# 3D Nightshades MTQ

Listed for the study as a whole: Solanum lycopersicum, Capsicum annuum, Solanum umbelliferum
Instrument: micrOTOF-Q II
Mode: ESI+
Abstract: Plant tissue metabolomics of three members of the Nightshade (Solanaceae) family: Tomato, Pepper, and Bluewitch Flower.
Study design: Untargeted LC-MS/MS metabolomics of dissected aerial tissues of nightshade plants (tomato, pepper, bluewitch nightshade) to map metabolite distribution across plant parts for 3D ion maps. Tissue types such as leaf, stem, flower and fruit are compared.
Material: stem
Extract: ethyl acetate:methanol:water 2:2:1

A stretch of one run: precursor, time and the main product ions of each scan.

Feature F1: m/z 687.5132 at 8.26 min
95.084:247 109.103:131 113.003:56 121.102:58 169.027:66 263.241:105 313.274:193 314.280:65 331.264:137 337.281:102 575.502:999 576.506:406 577.512:241 578.506:73

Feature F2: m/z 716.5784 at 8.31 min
264.271:176 272.260:94 282.281:381 283.283:67 518.491:84 536.503:999 537.502:419 538.509:61 603.532:49

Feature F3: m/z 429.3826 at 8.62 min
149.099:85 151.074:88 163.118:89 165.093:999 167.070:90 177.094:244 191.110:335 203.107:101 205.126:247 215.146:86 261.185:112 408.423:241 409.423:138 429.379:334

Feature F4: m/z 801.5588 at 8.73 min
121.106:36 142.126:85 163.122:49 171.143:48 243.099:48 405.894:48 519.295:242 520.300:98 521.300:244 523.320:396 524.336:81 630.552:36 656.924:48 801.550:999

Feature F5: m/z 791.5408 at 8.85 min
338.276:43 491.309:34 509.317:34 511.299:150 512.295:58 529.302:70 535.290:380 536.299:102 575.487:38 615.501:80 616.506:39 700.536:34 789.564:49 791.538:999

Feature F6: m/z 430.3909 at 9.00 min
121.162:316 164.213:999 176.225:529

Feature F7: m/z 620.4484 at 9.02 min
160.165:498 161.170:65 165.209:252 166.213:42 192.215:999 193.218:155

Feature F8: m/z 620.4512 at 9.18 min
160.194:999

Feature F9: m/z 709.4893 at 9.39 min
383.349:175 439.442:218 495.534:999 496.541:363 497.548:81 551.628:839 552.635:365 553.636:113 575.822:170 597.820:90 607.721:619 608.727:114 609.736:103 663.812:110

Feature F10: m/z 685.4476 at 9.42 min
497.515:999 552.587:906 553.589:976 575.792:953 576.781:813 608.684:581 682.786:697

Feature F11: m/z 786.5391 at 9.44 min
123.150:120 124.146:999 125.144:105 439.408:69 495.498:198 496.498:91 551.586:203 552.590:90 607.674:107

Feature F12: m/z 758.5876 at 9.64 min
125.019:107 184.098:999 185.098:122 326.058:54 337.315:88 496.398:63 599.553:100 600.570:43 643.532:281 644.531:196 645.526:50 756.536:43
